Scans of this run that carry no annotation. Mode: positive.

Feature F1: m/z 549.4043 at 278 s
# 30-100%
133.1011 145.1049 173.1441 195.0387 276.2029 319.2307 349.2515 428.3657 469.3379
# 10-30%
247.1459

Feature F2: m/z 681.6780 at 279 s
# 30-100%
344.3498 664.4531
# 10-30%
552.3376 608.3934 681.6865
# 0-10%
343.2626 496.2477 607.3922 621.4050

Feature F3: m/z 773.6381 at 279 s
# 30-100%
184.0726 376.2941 436.3133
# 10-30%
185.0726 419.3166
# 0-10%
195.0340 436.4287 475.2415 771.0582

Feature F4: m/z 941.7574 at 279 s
# 30-100%
657.4789 941.7512
# 10-30%
924.7236
# 0-10%
175.1328 233.1755 291.2189 924.7563

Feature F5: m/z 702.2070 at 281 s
# 30-100%
341.0205 355.0702 371.0978 429.0862 445.1177 702.2128
# 10-30%
223.0639 266.9986 281.0507
# 0-10%
667.1960

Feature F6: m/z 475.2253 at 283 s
# 30-100%
419.1653
# 10-30%
418.1621
# 0-10%
147.0196 148.0255 279.1144 361.0997 362.0988 363.1087 417.1636

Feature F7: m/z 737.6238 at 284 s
# 30-100%
425.3120 737.6188
# 10-30%
175.1317 720.6123
# 0-10%
117.0916 233.1787 579.5374 720.5847

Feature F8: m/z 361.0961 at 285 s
# 30-100%
240.9869 361.0912
# 10-30%
91.0576 98.9761 147.0200 159.0788 163.0740 164.0778 259.0046 279.1094

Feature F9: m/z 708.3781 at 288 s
# 30-100%
708.3785
# 10-30%
88.0767 621.3085
# 0-10%
509.1861 565.2502 706.1028

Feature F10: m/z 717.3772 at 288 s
# 30-100%
97.0758 184.0712 717.3726
# 0-10%
509.1880 621.3221 643.2781 643.3030 659.2728 699.5614

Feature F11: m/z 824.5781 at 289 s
# 30-100%
806.5696 824.5777
# 10-30%
184.0727 621.3125 704.3008 764.3564
# 0-10%
638.3323 703.2825 720.2877 722.3127

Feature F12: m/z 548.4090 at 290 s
# 30-100%
376.3977 548.4105
# 10-30%
394.4073
# 0-10%
376.3811 530.3832 530.4071

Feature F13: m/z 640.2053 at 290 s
# 30-100%
623.3167
# 10-30%
510.1903 511.1927 567.2559 622.3153
# 0-10%
336.1824 454.1293 455.1314 566.2535

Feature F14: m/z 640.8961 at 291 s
# 30-100%
623.3174 624.3214
# 10-30%
510.1906 511.1924 567.2542
# 0-10%
454.1268 455.1294 512.1923 566.2497 568.2565

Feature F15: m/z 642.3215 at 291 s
# 30-100%
625.3226
# 10-30%
512.1949 513.1957 569.2611
# 0-10%
568.2612 624.3210

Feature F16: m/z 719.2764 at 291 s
# 30-100%
719.2787
# 10-30%
184.0742
# 0-10%
367.0933 603.2185 659.2665 677.2943 701.5542 701.5677

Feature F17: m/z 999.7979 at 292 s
# 30-100%
715.5222 982.7746 999.8040
# 10-30%
291.2248 643.3016
# 0-10%
175.1304 349.2588 644.2943 982.5615 982.8240

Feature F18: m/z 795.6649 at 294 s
# 30-100%
483.3521 778.6391 795.6678
# 0-10%
117.0912 175.1327 233.1751 291.2175

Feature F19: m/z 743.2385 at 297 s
# 30-100%
743.2407
# 10-30%
59.0626
# 0-10%
184.0700 622.9312 623.3029 683.5156 685.2379

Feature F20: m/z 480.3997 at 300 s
# 30-100%
403.3580 445.3674 463.3786 480.4017
# 10-30%
417.3708
# 0-10%
167.0700 337.3500 385.3447 399.3608 427.3528

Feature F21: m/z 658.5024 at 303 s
# 30-100%
195.0358 658.5023
# 10-30%
196.0405 459.2821 559.4715
# 0-10%
116.9691 184.0813 559.4385 598.4161 640.4886

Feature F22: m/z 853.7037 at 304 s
# 30-100%
541.3947 836.6848 853.7095
# 0-10%
175.1317 233.1749 291.2155

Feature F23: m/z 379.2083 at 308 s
# 30-100%
149.0274 195.0336 214.9533 217.0194 256.9963 258.9684
# 10-30%
198.9214 201.0416 202.0487 349.2617

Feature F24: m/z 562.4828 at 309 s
# 30-100%
100.1125
# 0-10%
83.0886

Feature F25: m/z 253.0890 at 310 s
# 30-100%
59.0627 116.9684 195.0359
# 10-30%
253.0888
# 0-10%
134.9778

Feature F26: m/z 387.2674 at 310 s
# 30-100%
162.9483 348.2458 357.2483
# 10-30%
369.0461 387.2657
# 0-10%
180.9496 193.0160 195.0343 222.0222 266.9528

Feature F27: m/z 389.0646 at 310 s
# 30-100%
195.0359
# 10-30%
116.9680 371.0543
# 0-10%
389.0690

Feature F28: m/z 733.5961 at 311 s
# 30-100%
184.0730 675.5430
# 10-30%
733.5995

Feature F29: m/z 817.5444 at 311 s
# 30-100%
688.3950 744.4620 817.5492
# 10-30%
219.1762 475.2645 576.2645 632.3293 697.5303 713.4863 759.5829

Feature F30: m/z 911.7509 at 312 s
# 30-100%
599.4338 894.7245 911.7448
# 0-10%
175.1322 233.1759 291.2159

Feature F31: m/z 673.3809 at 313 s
# 30-100%
184.0734 618.9916
# 10-30%
195.0371 655.4116 656.4996
# 0-10%
59.0645

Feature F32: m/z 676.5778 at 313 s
# 30-100%
184.0735
# 10-30%
185.0764
# 0-10%
658.5298

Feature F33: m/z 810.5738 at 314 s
# 30-100%
750.4762 752.5226
# 10-30%
184.0735 616.1769 792.5718
# 0-10%
751.4391 774.5109 792.6038

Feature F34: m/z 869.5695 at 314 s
# 30-100%
675.5410
# 10-30%
184.0727 869.5807

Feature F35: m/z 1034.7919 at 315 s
# 30-100%
697.4937 697.5293 697.5707 1034.8030
# 10-30%
514.4681 638.4551
# 0-10%
638.4205 644.2875 698.5663

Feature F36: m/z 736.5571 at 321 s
# 30-100%
678.5076
# 10-30%
184.0732 736.5596

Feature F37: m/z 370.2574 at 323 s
# 30-100%
162.9469 370.2573
# 10-30%
262.2504 361.2538
# 0-10%
86.0942 118.9190 136.9268 166.0561 222.0253 361.2710

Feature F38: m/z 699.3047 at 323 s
# 30-100%
516.4719
# 10-30%
639.4912 697.5674
# 0-10%
184.0718

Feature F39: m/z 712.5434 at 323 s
# 30-100%
184.0732 664.4656 701.5350 701.5642
# 10-30%
540.4653 540.4843 677.2186
# 0-10%
540.5054 653.4578 702.5825

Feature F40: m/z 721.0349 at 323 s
# 30-100%
721.0387
# 10-30%
691.4924
# 0-10%
184.0699 262.2511 500.4691 500.4876 501.4860 519.5123 680.4312 718.7452

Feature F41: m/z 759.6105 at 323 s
# 30-100%
701.5593
# 10-30%
184.0724

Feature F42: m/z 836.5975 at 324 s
# 30-100%
778.5331
# 10-30%
184.0729 836.5924
# 0-10%
776.4828

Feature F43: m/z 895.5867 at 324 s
# 30-100%
701.5583
# 10-30%
184.0735 895.5894

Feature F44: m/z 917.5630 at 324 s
# 30-100%
723.5406
# 10-30%
664.4763
# 0-10%
540.4771 664.4516

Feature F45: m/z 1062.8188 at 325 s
# 30-100%
701.5582 723.5345 723.5673
# 10-30%
184.0785 664.4453 700.5372 724.5342
# 0-10%
822.5132 868.6570 1002.5343

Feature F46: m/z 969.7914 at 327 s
# 30-100%
657.4790 952.7720 969.7888
# 0-10%
175.1343 233.1741 291.2155 349.2626 775.4743 907.4984 909.5200

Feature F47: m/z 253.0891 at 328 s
# 30-100%
59.0631 116.9685 195.0369
# 0-10%
134.9788 253.0894

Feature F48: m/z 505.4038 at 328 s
# 30-100%
59.0631 505.4017
# 10-30%
195.0393
# 0-10%
195.0542 403.3514 445.3613 445.3867

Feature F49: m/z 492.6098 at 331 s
# 30-100%
363.1727 419.2341 475.3022
# 10-30%
100.1151 251.0451 307.1084 429.3710
# 0-10%
59.0639 195.0395 475.3348

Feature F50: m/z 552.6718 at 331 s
# 30-100%
552.6714
# 10-30%
59.0624
# 0-10%
470.3722 489.4610 499.4703 517.4632 517.4935 522.9125 535.4771 543.9473

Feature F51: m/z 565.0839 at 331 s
# 30-100%
371.0541
# 10-30%
195.0361 329.0072
# 0-10%
565.0847

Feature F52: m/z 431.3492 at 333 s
# 30-100%
195.0364 237.0837
# 10-30%
116.9677 165.0904 166.0954 167.0695
# 0-10%
151.0726 167.0960 177.0911 207.1018

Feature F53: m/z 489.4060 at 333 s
# 30-100%
489.4111
# 10-30%
59.0618 237.0774 295.1487
# 0-10%
116.9712 195.0342 237.1009 295.1167 429.0185 431.1154

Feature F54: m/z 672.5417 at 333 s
# 30-100%
236.2352 492.4821 654.5231 672.5382
# 10-30%
195.0306 264.2708 474.4673 654.5526
# 0-10%
224.2458 568.3285

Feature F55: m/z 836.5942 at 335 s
# 30-100%
778.5311
# 10-30%
184.0728 836.5862
# 0-10%
651.5302

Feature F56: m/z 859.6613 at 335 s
# 30-100%
859.6602
# 10-30%
184.0726
# 0-10%
100.1140 413.2719 665.5070 777.5187 799.4932 801.5566 841.6428 856.9136

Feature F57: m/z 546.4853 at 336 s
# 30-100%
100.1126 546.4874
# 0-10%
83.0862

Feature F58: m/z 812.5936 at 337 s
# 30-100%
754.5397
# 10-30%
184.0740 812.5909

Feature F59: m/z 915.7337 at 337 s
# 30-100%
469.3645
# 10-30%
184.0774 469.3195 469.3902 855.5215
# 0-10%
237.0766 721.5881 754.5284 857.5806 857.6041

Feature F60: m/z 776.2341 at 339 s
# 30-100%
355.0703 371.1016 593.4543 717.4470 730.5349 776.2308
# 10-30%
184.0726 281.0512 429.0911 445.1208

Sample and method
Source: Homo sapiens
Study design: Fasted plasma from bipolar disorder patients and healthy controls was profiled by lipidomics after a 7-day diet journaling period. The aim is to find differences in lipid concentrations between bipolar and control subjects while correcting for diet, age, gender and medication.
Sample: material: fasted plasma; clinical group: bipolar disorder (type I); method: positive mode QTOF
Project: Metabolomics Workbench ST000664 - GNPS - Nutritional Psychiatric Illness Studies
